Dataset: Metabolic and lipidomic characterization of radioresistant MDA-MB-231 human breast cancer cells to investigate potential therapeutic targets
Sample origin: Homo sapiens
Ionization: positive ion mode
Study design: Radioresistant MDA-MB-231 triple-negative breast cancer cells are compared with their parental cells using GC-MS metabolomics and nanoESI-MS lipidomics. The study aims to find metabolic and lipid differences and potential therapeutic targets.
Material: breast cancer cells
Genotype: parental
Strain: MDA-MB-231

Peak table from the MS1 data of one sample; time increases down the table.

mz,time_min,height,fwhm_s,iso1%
640.4,0.97,1.9e4,4,-
1054.8,0.97,1.8e4,4,-
638.4,0.97,1.8e4,1,-
1043.9,0.97,1.7e4,9,-
563.3,0.98,3.3e4,3,-
832.6,0.98,3.0e4,17,-
730.5,0.98,2.5e4,1,-
766.6,0.98,1.7e4,1,-
719.7,0.98,1.7e4,4,-
612.1,0.98,3.0e4,4,-
508.8,0.98,2.1e4,1,-
1040.3,0.98,1.8e4,9,-
583.0,0.98,2.4e4,3,-
577.7,0.98,2.2e4,8,-
584.9,0.98,2.1e4,2,-
1038.5,0.98,1.8e4,4,-
773.3,0.98,1.8e4,6,-
785.9,0.98,3.3e4,2,-
806.4,0.98,2.4e4,4,-
622.6,0.98,2.0e4,3,-
504.7,0.98,1.8e4,3,-
720.0,0.98,3.1e4,2,-
532.4,0.98,2.2e4,3,-
838.3,0.98,1.8e4,3,-
897.1,0.98,1.8e4,4,-
831.1,0.98,1.7e4,4,-
1009.9,0.99,2.4e4,3,-
564.3,0.99,2.1e4,8,-
775.9,0.99,2.1e4,8,-
616.1,0.99,2.0e4,8,-
748.5,0.99,2.0e4,7,-
817.7,0.99,2.9e4,7,-
596.1,0.99,2.7e4,2,-
983.3,0.99,2.1e4,3,-
625.1,0.99,2.5e4,5,-
706.4,0.99,1.9e4,9,-
799.8,0.99,2.8e4,2,-
718.5,0.99,2.7e4,3,-
810.7,0.99,2.1e4,4,-
1055.4,0.99,1.9e4,3,-
657.2,0.99,1.8e4,4,-
601.0,0.99,1.8e4,2,-
1078.2,0.99,1.7e4,1,-
826.3,0.99,1.6e4,5,73
816.1,0.99,2.6e4,9,-
746.7,0.99,2.4e4,1,-
896.9,0.99,1.8e4,5,-
1057.1,0.99,1.8e4,2,-
563.2,1.00,3.3e4,9,-
814.6,1.00,2.5e4,6,-
612.9,1.00,2.4e4,7,-
706.5,1.00,2.4e4,8,-
622.6,1.00,2.2e4,10,-
794.6,1.00,1.7e4,2,-
766.5,1.00,1.7e4,1,-
1027.9,1.00,1.7e4,4,-
833.0,1.00,2.6e4,7,-
607.7,1.00,2.2e4,5,-
744.4,1.00,2.0e4,7,-
1034.5,1.00,1.9e4,6,-
1072.4,1.00,1.9e4,3,85
1060.5,1.00,1.8e4,3,-
1168.4,1.00,1.7e4,9,-
780.5,1.00,1.7e4,5,-
577.1,1.00,2.9e4,2,-
835.1,1.00,2.3e4,18,-
812.6,1.00,1.7e4,1,-
985.3,1.00,2.5e4,11,-
1009.9,1.00,2.3e4,1,-
606.7,1.00,2.3e4,3,-
846.6,1.00,1.9e4,1,-
734.5,1.00,3.3e4,4,54
627.0,1.00,3.0e4,6,56
612.9,1.00,2.1e4,7,-
824.6,1.00,1.8e4,4,81
770.5,1.00,1.7e4,1,-
630.6,1.00,1.7e4,4,-
590.6,1.01,2.2e4,2,-
792.4,1.01,1.8e4,3,-
773.7,1.01,1.8e4,1,-
834.1,1.01,1.7e4,1,-
562.6,1.01,1.7e4,3,-
720.9,1.01,2.7e4,2,-
775.0,1.01,2.4e4,1,77
1035.4,1.01,2.2e4,12,-
813.7,1.01,1.7e4,9,-
591.4,1.01,1.7e4,3,-
814.4,1.01,1.6e4,2,-
607.8,1.01,2.2e4,3,-
811.5,1.01,2.0e4,16,-
895.2,1.01,1.9e4,6,-
842.9,1.01,1.8e4,8,-
597.1,1.01,1.7e4,4,-
799.8,1.01,2.9e4,2,-
759.5,1.01,2.9e4,4,-
537.1,1.01,2.2e4,12,-
704.4,1.01,2.0e4,3,-
580.1,1.01,2.0e4,1,-
522.8,1.01,1.6e4,7,-
594.0,1.01,2.8e4,8,-
797.0,1.01,2.0e4,3,-
796.8,1.01,2.0e4,10,-
735.7,1.01,1.8e4,1,-
685.9,1.01,1.7e4,8,-
817.8,1.02,3.1e4,3,-
1169.4,1.02,2.1e4,4,-
1036.9,1.02,2.1e4,5,79
707.4,1.02,2.1e4,1,-
986.2,1.02,2.0e4,10,-
1033.2,1.02,1.8e4,12,-
780.4,1.02,1.7e4,6,-
668.0,1.02,1.7e4,3,-
611.6,1.02,3.4e4,9,-
782.6,1.02,3.1e4,11,-
609.9,1.02,3.0e4,9,-
821.4,1.02,2.3e4,1,-
821.1,1.02,2.3e4,2,-
798.4,1.02,2.1e4,7,-
614.5,1.02,2.0e4,2,-
790.2,1.02,2.5e4,8,-
834.4,1.02,2.4e4,3,-
703.5,1.02,2.3e4,9,-
757.9,1.02,2.2e4,4,-
624.7,1.02,2.0e4,2,-
594.2,1.02,3.4e4,7,-
796.4,1.02,2.3e4,5,79
1069.6,1.02,2.0e4,2,78
1033.8,1.02,2.0e4,5,85
748.7,1.02,2.0e4,6,61
1008.9,1.03,2.6e4,4,-
815.9,1.03,2.6e4,2,-
585.1,1.03,2.2e4,9,-
504.7,1.03,2.1e4,5,-
579.9,1.03,1.8e4,5,-
773.6,1.03,1.7e4,8,-
679.9,1.03,1.6e4,8,-
707.5,1.03,1.9e4,2,-
806.6,1.03,1.8e4,2,-
789.6,1.03,3.1e4,5,-
835.1,1.03,2.4e4,12,67
639.3,1.03,1.7e4,13,-
746.5,1.03,2.9e4,8,-
642.0,1.03,1.9e4,11,-
1042.1,1.03,1.9e4,9,97
1044.3,1.03,1.8e4,3,-
783.8,1.03,1.8e4,1,-
818.1,1.03,3.2e4,4,-
624.9,1.03,2.7e4,7,-
641.2,1.03,2.3e4,22,-
612.4,1.03,2.1e4,9,-
735.5,1.03,1.7e4,2,-
733.5,1.04,3.3e4,10,-
826.0,1.04,2.1e4,8,-
985.9,1.04,1.9e4,3,66
744.6,1.04,1.8e4,8,-
576.5,1.04,2.6e4,17,-
774.7,1.04,2.5e4,11,-
822.8,1.04,2.3e4,8,-
768.4,1.04,2.3e4,2,-
777.4,1.04,1.7e4,5,-
615.0,1.04,2.6e4,25,-
1042.5,1.04,2.0e4,17,69
564.4,1.04,1.8e4,3,-
816.9,1.04,2.8e4,10,-
921.7,1.04,1.7e4,1,-
578.2,1.05,2.9e4,6,-
1168.5,1.05,2.7e4,4,-
774.9,1.05,2.3e4,10,-
808.6,1.05,2.3e4,8,69
718.6,1.05,2.3e4,6,-
628.0,1.05,1.9e4,7,-
1057.9,1.05,1.7e4,7,92
584.5,1.05,1.7e4,1,-
817.4,1.05,2.9e4,4,-
733.2,1.05,2.5e4,3,-
1036.0,1.05,2.4e4,2,-
816.1,1.05,2.1e4,2,-
806.4,1.05,2.0e4,4,-
522.8,1.05,2.0e4,6,-
596.0,1.05,3.0e4,9,-
804.6,1.05,2.6e4,1,-
833.3,1.05,2.6e4,2,-
762.2,1.05,2.6e4,9,57
774.9,1.05,2.1e4,10,-
613.1,1.05,2.1e4,3,-
685.1,1.05,2.0e4,12,-
808.0,1.05,1.8e4,1,-
1032.6,1.05,2.7e4,1,57
791.1,1.05,2.0e4,7,-
702.7,1.05,1.7e4,2,-
632.8,1.05,1.7e4,11,-
734.3,1.05,2.4e4,2,-
834.1,1.05,2.4e4,7,-
831.5,1.05,2.0e4,5,-
590.6,1.05,1.9e4,5,-
641.6,1.05,1.7e4,3,-
1073.0,1.05,1.7e4,4,-
1009.4,1.06,3.3e4,3,-
748.4,1.06,2.1e4,4,-
1038.9,1.06,1.7e4,3,89
